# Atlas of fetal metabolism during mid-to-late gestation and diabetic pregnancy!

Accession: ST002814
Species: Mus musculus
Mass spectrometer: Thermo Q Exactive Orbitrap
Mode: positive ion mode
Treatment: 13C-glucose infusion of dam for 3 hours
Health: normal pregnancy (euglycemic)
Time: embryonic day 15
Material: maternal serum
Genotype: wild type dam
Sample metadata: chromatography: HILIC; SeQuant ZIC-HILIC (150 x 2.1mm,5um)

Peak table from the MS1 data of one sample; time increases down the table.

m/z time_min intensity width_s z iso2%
235.1171 11.56 4.1e3 46 - -
216.1226 11.56 4.0e3 32 - -
142.9479 11.61 8.8e4 46 - -
217.9498 11.61 1.9e4 42 - -
120.9723 11.61 1.7e4 39 - -
212.0862 11.61 1.2e4 39 - -
256.0584 11.61 1.2e4 42 - -
168.9457 11.61 8.5e3 32 - -
274.0562 11.61 8.4e3 36 - -
179.0275 11.61 5.7e3 21 - -
96.9576 11.61 5.6e3 39 - -
136.9496 11.61 4.6e3 14 - -
122.0063 11.67 2.9e4 46 - -
128.9534 11.67 2.9e4 43 - -
144.9272 11.67 1.4e4 43 - -
275.0902 11.67 1.2e4 46 - -
186.9438 11.67 1.2e4 36 - -
162.9288 11.67 1.1e4 39 - -
202.9214 11.67 9.6e3 29 - -
222.9202 11.67 7.1e3 32 - -
396.9150 11.67 5.7e3 21 - -
300.2007 11.67 4.7e3 59 - -
154.0495 11.73 6.2e3 14 - -
284.1960 11.79 7.1e4 28 - -
325.1594 11.79 1.7e4 21 - -
216.1704 11.79 8.8e3 14 - -
154.9899 11.79 7.9e3 21 - -
339.2632 11.79 6.5e3 14 - -
142.1224 11.79 6.5e3 83 - -
147.0642 11.85 1.5e5 14 - -
84.0809 11.85 5.5e4 14 - -
209.0742 11.85 4.2e4 17 - -
289.0526 11.85 3.5e4 43 - -
267.0584 11.85 2.0e4 20 - -
428.2742 11.85 1.8e4 34 - -
327.3360 11.85 1.4e4 25 - -
119.0396 11.85 1.3e4 86 - -
257.1523 11.90 1.8e5 41 1 -
353.1456 11.90 2.1e4 36 - -
260.1709 11.90 1.6e4 24 - -
345.0476 11.90 1.6e4 36 - -
267.0707 11.96 5.7e4 36 - -
148.1343 11.96 3.7e4 29 - -
204.1338 11.96 3.5e4 23 - -
192.0795 11.96 2.4e4 36 - -
555.1339 11.96 1.9e4 23 - -
429.1406 11.96 1.1e4 26 - -
147.1203 12.02 2.0e5 26 - -
147.1361 12.02 2.0e5 20 - -
246.1805 12.02 9.5e4 26 - -
130.0693 12.02 5.9e4 26 - -
435.1576 12.02 2.6e4 32 - -
651.3594 12.02 2.6e4 23 - -
102.0916 12.02 2.5e4 200 - -
169.1523 12.02 1.5e4 26 - -
157.1220 12.02 1.5e4 414 - -
147.1610 12.07 3.4e5 23 1 -
84.0811 12.07 3.2e5 13 1 -
147.0876 12.07 2.9e5 13 - -
147.0901 12.07 2.7e5 23 - -
129.1021 12.07 2.6e5 23 1 -
185.0682 12.07 2.0e5 29 1 8
147.1386 12.07 1.6e5 13 - -
461.2914 12.07 1.5e5 23 1 -
315.1867 12.07 1.5e5 32 1 16
607.3965 12.07 7.5e4 20 1 -
130.1037 12.07 6.7e4 16 - -
629.3790 12.07 6.0e4 23 1 -
609.3848 12.07 5.2e4 16 - -
623.3744 12.07 4.8e4 23 - -
645.3559 12.07 4.2e4 20 - -
207.0500 12.07 3.9e4 36 - -
112.0757 12.07 3.8e4 23 - -
559.2675 12.07 3.5e4 26 - -
212.0142 12.07 3.0e4 36 - -
581.2490 12.07 2.8e4 23 - -
101.1075 12.07 2.6e4 26 - -
631.3674 12.07 2.3e4 19 - -
483.2875 12.07 2.3e4 16 - -
463.2792 12.07 2.1e4 16 - -
561.2557 12.07 2.0e4 20 - -
131.0831 12.07 2.0e4 19 - -
493.1781 12.07 1.9e4 19 - -
168.0685 12.07 1.7e4 87 - -
153.1272 12.07 1.6e4 239 - -
178.0352 12.07 1.6e4 417 - -
575.2449 12.07 1.5e4 23 - -
673.2262 12.07 1.4e4 36 - -
191.0762 12.12 2.4e5 39 - -
337.1810 12.12 1.6e5 29 1 -
147.1023 12.12 1.3e5 26 - -
477.2691 12.12 9.3e4 23 1 -
147.1275 12.12 8.6e4 26 - -
147.0970 12.12 8.3e4 26 - -
147.1240 12.12 6.2e4 32 - -
130.0474 12.12 5.6e4 20 - -
212.1298 12.12 4.4e4 16 - -
207.0915 12.12 3.3e4 36 - -
413.1758 12.12 3.1e4 29 - -
361.1205 12.12 2.4e4 30 - -
397.1908 12.12 2.3e4 22 - -
447.0320 12.12 2.3e4 32 - -
380.1808 12.12 1.8e4 23 - -
391.1836 12.12 1.6e4 13 - -
169.0361 12.12 1.5e4 32 - -
225.0897 12.12 1.5e4 29 - -
434.3332 12.12 1.5e4 394 - -
385.2428 12.12 1.3e4 22 - -
511.1525 12.12 1.2e4 20 - -
331.1727 12.12 1.0e4 16 - -
147.1042 12.18 2.1e5 23 - -
174.1234 12.18 7.3e4 26 - -
226.0857 12.18 6.0e4 43 - -
130.1017 12.18 5.6e4 16 - -
475.1677 12.18 4.9e4 26 - -
413.1629 12.18 4.8e4 32 - -
130.1252 12.18 4.7e4 26 - -
130.0707 12.18 4.7e4 19 - -
340.1888 12.18 3.9e4 29 - -
212.1048 12.18 3.5e4 36 - -
317.2173 12.18 3.0e4 29 - -
74.0236 12.18 2.8e4 19 - -
499.2507 12.18 2.3e4 26 - -
501.1639 12.18 1.5e4 13 - -
435.1447 12.18 1.4e4 32 - -
213.0980 12.23 3.7e5 263 - -
331.1640 12.23 5.2e4 32 - -
359.1629 12.23 5.0e4 36 - -
212.0620 12.23 4.2e4 46 - -
483.2721 12.23 4.0e4 32 - -
212.1757 12.23 3.8e4 39 - -
130.0457 12.23 3.6e4 26 - -
139.1115 12.23 1.5e4 177 - -
210.1082 12.29 7.6e4 43 - -
337.1687 12.29 4.1e4 39 - -
173.1089 12.29 3.3e4 36 - -
347.0731 12.29 2.0e4 32 - -
251.1344 12.34 6.1e4 46 - -
267.1119 12.34 4.7e4 46 - -
209.0743 12.34 4.5e4 23 - -
369.0550 12.34 2.6e4 39 - -
267.0583 12.34 2.0e4 16 - -
190.0495 12.34 1.5e4 256 - -
175.0961 12.39 1.1e5 23 - -
363.0454 12.39 1.7e4 13 - -
175.0990 12.44 2.6e4 30 - -
343.1933 12.44 2.2e4 16 - -
124.0411 12.44 1.6e4 288 - -
143.0813 12.44 1.4e4 243 - -
244.1899 12.44 1.1e4 236 - -
175.1335 12.50 1.3e5 16 - -
175.1018 12.50 1.0e5 23 - -
175.1066 12.50 7.1e4 20 - -
175.1378 12.50 6.1e4 27 - -
343.2052 12.50 3.1e4 27 - -
176.1461 12.50 2.6e4 30 - -
177.1118 12.50 2.2e4 399 - -
365.1872 12.50 2.0e4 16 - -
253.0956 12.50 2.0e4 30 - -
157.1083 12.50 1.4e4 24 - -
212.1124 12.50 1.2e4 61 - -
386.2056 12.55 2.9e5 27 1 -
349.2295 12.55 2.6e5 17 1 -
158.0921 12.55 1.7e5 30 1 -
371.2113 12.55 1.4e5 20 1 -
178.1286 12.55 7.7e4 27 1 -
70.0651 12.55 6.0e4 27 - -
130.0974 12.55 4.2e4 27 - -
166.1435 12.55 3.0e4 440 - -
393.1931 12.55 3.0e4 17 - -
201.1154 12.55 2.9e4 24 - -
371.1990 12.55 2.6e4 14 - -
317.0588 12.55 2.2e4 24 - -
223.0959 12.55 1.8e4 276 - -
408.1875 12.55 1.7e4 17 - -
432.2366 12.55 1.2e4 99 - -
196.0802 12.55 1.1e4 234 - -
220.1818 12.55 1.1e4 75 - -
156.1017 12.55 1.1e4 243 - -
236.0728 12.55 1.1e4 20 - -
175.0926 12.61 3.8e5 30 1 -
175.1462 12.61 2.9e5 17 - -
219.0823 12.61 1.4e5 24 - -
219.1082 12.61 1.3e5 23 1 -
238.1142 12.61 1.1e5 27 - -
175.1250 12.61 1.1e5 37 - -
175.1311 12.61 6.4e4 23 - -
254.0917 12.61 6.1e4 27 - -
213.0743 12.61 5.7e4 27 - -
295.0769 12.61 4.6e4 27 - -
213.0940 12.61 2.7e4 186 - -
179.0902 12.61 2.6e4 24 - -
235.0975 12.61 2.1e4 24 - -
235.0560 12.61 2.0e4 24 - -
142.0861 12.61 1.4e4 240 - -
368.1947 12.61 1.3e4 13 - -
313.0744 12.61 1.2e4 20 - -
248.1694 12.61 1.1e4 69 - -
193.1332 12.61 1.1e4 230 - -
246.1329 12.61 1.1e4 230 - -
186.1120 12.61 1.0e4 153 - -
175.0578 12.67 3.7e5 24 1 -
175.1499 12.67 7.9e4 24 - -
237.0803 12.67 4.3e4 30 - -
391.0515 12.67 1.7e4 20 - -
146.0809 12.67 1.7e4 260 - -
276.0735 12.67 1.6e4 24 - -
228.1226 12.67 1.6e4 233 - -
73.0634 12.67 1.5e4 24 - -
87.0788 12.67 1.2e4 17 - -
191.1275 12.67 1.1e4 75 - -
136.0616 12.67 1.1e4 240 - -
259.0746 12.67 1.1e4 20 - -
128.1069 12.67 1.0e4 192 - -
325.1424 12.67 9.9e3 240 - -
180.0739 12.67 9.8e3 14 - -
175.1424 12.73 3.5e5 27 - -
175.1814 12.73 2.7e5 27 - -
212.1268 12.73 4.5e4 63 - -
214.0986 12.73 3.8e4 263 - -
195.0875 12.73 2.2e4 270 - -
192.1671 12.73 1.6e4 250 - -
194.1383 12.73 1.3e4 250 - -
297.0560 12.73 1.2e4 99 - -
174.1274 12.73 1.1e4 247 - -
227.2114 12.73 9.9e3 237 - -
673.2276 12.73 9.6e3 91 - -
114.0551 12.73 9.3e3 224 - -
212.0605 12.78 4.3e4 108 - -
125.0378 12.78 2.0e4 277 - -
243.1368 12.78 1.7e4 31 - -
168.1227 12.78 1.7e4 424 - -
163.0531 12.78 1.4e4 51 - -
173.0919 12.78 1.2e4 247 - -
296.2576 12.78 1.1e4 168 - -
257.1681 12.78 9.1e3 210 - -
82.0142 12.78 9.0e3 196 - -
462.1450 12.78 8.2e3 217 - -
123.0403 12.84 1.3e5 325 - -
215.0936 12.84 1.9e4 266 - -
277.1983 12.84 1.1e4 220 - -
177.1482 12.84 7.9e3 217 - -
150.1203 12.84 7.6e3 217 - -
164.0666 12.90 1.7e5 233 1 16
189.2025 12.90 3.6e4 24 - -
180.0441 12.90 3.0e4 243 - -
189.1239 12.90 2.9e4 24 - -
349.0168 12.90 2.5e4 27 - -
144.1017 12.90 2.0e4 64 - -
346.0194 12.90 1.7e4 21 - -
170.1172 12.90 1.5e4 246 - -
148.0965 12.90 8.4e3 220 - -
134.0446 12.90 7.1e3 203 - -
147.0763 12.95 1.6e5 14 - -
132.0767 12.95 1.3e5 14 - -
132.1018 12.95 6.7e4 17 - -
346.0084 12.95 5.7e4 14 - -
180.0862 12.95 5.5e4 27 - -
204.1226 12.95 5.0e4 17 - -
192.1593 12.95 4.7e4 34 - -
347.0164 12.95 4.1e4 31 - -
162.1123 12.95 3.0e4 21 - -
201.1594 12.95 2.9e4 17 - -
160.1329 12.95 2.7e4 24 - -
130.0498 12.95 2.6e4 51 - -
166.0861 12.95 2.5e4 41 - -
400.2218 12.95 2.5e4 20 - -
198.0968 12.95 2.4e4 48 - -
162.0758 12.95 1.6e4 250 - -
202.1435 12.95 8.4e3 210 - -
202.1069 12.95 7.4e3 196 - -
190.1314 13.01 9.1e4 24 - -
211.1162 13.01 8.1e4 27 - -
144.1129 13.01 3.8e4 24 - -
233.0981 13.01 2.1e4 24 - -
252.1298 13.01 1.9e4 24 - -
233.1239 13.01 1.7e4 24 - -
167.1064 13.01 9.0e3 213 - -
212.0740 13.01 8.9e3 24 - -
236.9978 13.01 8.8e3 119 - -
309.0930 13.01 8.3e3 24 - -
320.9681 13.01 7.4e3 91 - -
118.0506 13.01 6.6e3 70 - -
189.1607 13.07 5.4e4 17 - -
189.1273 13.07 4.4e4 21 - -
203.0063 13.07 3.7e4 178 - -
189.0674 13.07 2.9e4 17 - -
169.1220 13.07 2.0e4 250 - -
142.1224 13.07 7.5e3 203 - -
216.0189 13.13 8.8e3 101 - -
189.1636 13.18 3.5e4 17 - -
189.1082 13.18 2.6e4 17 - -
186.1235 13.24 5.9e3 98 - -
127.0753 13.24 5.3e3 74 - -
187.1328 13.24 5.2e3 42 - -
212.0105 13.30 3.1e4 41 - -
244.9323 13.30 1.0e4 133 - -
101.0712 13.30 7.9e3 200 - -
177.0543 13.30 6.7e3 203 - -
123.1168 13.30 6.7e3 189 - -
302.9161 13.30 6.1e3 31 - -
354.2839 13.30 5.3e3 17 - -
212.1296 13.35 3.3e4 42 - -
215.0157 13.35 3.0e4 133 - -
318.9377 13.35 1.1e4 144 - -
173.1533 13.35 5.4e3 32 - -
300.2008 13.35 5.2e3 31 - -
313.9824 13.41 1.7e4 119 - -
391.9595 13.41 1.6e4 118 - -
396.9149 13.41 1.3e4 154 - -
322.9093 13.41 1.2e4 136 - -
400.8861 13.41 1.2e4 66 - -
115.0867 13.41 6.7e3 119 - -
280.9345 13.41 6.3e3 28 - -
236.1121 13.41 6.3e3 186 - -
201.9724 13.47 1.4e4 199 - -
217.0225 13.47 6.3e3 46 - -
100.0246 13.47 5.1e3 130 - -
157.0800 13.47 4.4e3 18 - -
341.9411 13.53 6.0e3 49 - -
244.1172 13.59 7.1e3 183 - -
212.0809 13.65 1.3e4 193 - -
212.1147 13.65 1.2e4 42 - -
136.0425 13.65 9.7e3 158 - -
188.0915 13.65 5.0e3 95 - -
225.1226 13.65 4.7e3 63 - -
149.0595 13.65 4.1e3 21 - -
76.0399 13.71 4.2e4 200 - -
131.1065 13.71 6.3e3 84 - -
216.1591 13.71 5.3e3 35 - -
257.1489 13.76 1.5e4 217 - -
212.0752 13.76 1.2e4 182 - -
354.2838 13.76 5.0e3 21 - -
332.0530 13.76 4.9e3 67 - -
150.0264 13.76 4.4e3 32 - -
257.9321 13.83 2.5e5 25 - -
274.9585 13.83 7.6e4 25 - -
262.8875 13.83 6.6e4 25 - -
279.9140 13.83 3.8e4 25 - -
284.8693 13.83 2.9e4 25 - -
325.8956 13.83 8.5e3 18 - -
306.8512 13.83 8.3e3 18 - -
360.9052 13.83 8.2e3 18 - -
320.9270 13.83 8.1e3 25 - -
278.8614 13.83 6.4e3 14 - -
300.8432 13.83 5.8e3 14 - -
469.0196 13.83 5.5e3 18 - -
315.1574 13.88 2.2e4 218 - -
212.1355 13.88 9.5e3 42 - -
365.2057 13.88 7.9e3 196 - -
274.2731 13.88 4.7e3 53 - -
171.0539 13.88 4.5e3 32 - -
127.1117 13.88 4.5e3 35 - -
212.0599 13.94 4.1e4 81 - -
169.0856 13.94 6.5e3 179 - -
342.2012 13.94 6.3e3 109 - -
300.2008 13.94 4.8e3 14 - -
337.8981 14.00 1.4e5 25 - -
354.9246 14.00 9.7e4 28 - -
400.8949 14.00 1.3e4 18 - -
118.0725 14.00 5.9e3 176 - -
104.0594 14.00 5.9e3 64 - -
139.0752 14.00 5.4e3 42 - -
342.8534 14.06 3.4e4 25 - -
359.8799 14.06 3.2e4 28 - -
364.8353 14.06 2.1e4 28 - -
176.0917 14.06 1.3e4 224 - -
405.8492 14.06 7.9e3 18 - -
386.8168 14.06 6.0e3 14 - -
104.0823 14.06 5.8e3 60 - -
196.1176 14.06 5.3e3 32 - -
220.1772 14.06 4.8e3 35 - -
118.1003 14.12 6.4e3 196 - -
342.1691 14.12 5.2e3 74 - -
241.0853 14.12 4.3e3 42 - -
212.1777 14.18 3.6e4 67 - -
212.0096 14.18 2.1e4 39 - -
141.0507 14.24 5.2e4 233 - -
218.9838 14.24 1.8e4 192 - -
275.0902 14.24 1.7e4 192 - -
212.1170 14.24 1.3e4 25 - -
198.9430 14.24 7.9e3 154 - -
143.0482 14.24 7.3e3 193 - -
124.0038 14.24 7.0e3 179 - -
173.1363 14.24 4.6e3 32 - -
434.8908 14.29 1.6e4 32 - -
212.1149 14.29 8.9e3 39 - -
417.8643 14.29 7.6e3 21 - -
205.0039 14.29 5.3e3 81 - -
118.0516 14.35 7.0e3 127 - -
122.0812 14.41 5.3e4 240 - -
137.9836 14.41 3.8e4 213 - -
212.1053 14.41 2.5e4 56 - -
223.9539 14.41 1.3e4 200 - -
148.0602 14.41 1.1e4 237 - -
173.1282 14.41 9.5e3 200 - -
312.9993 14.41 8.6e3 158 - -
304.9360 14.41 5.8e3 123 - -
497.8864 14.41 5.6e3 18 - -
286.2005 14.41 5.1e3 67 - -
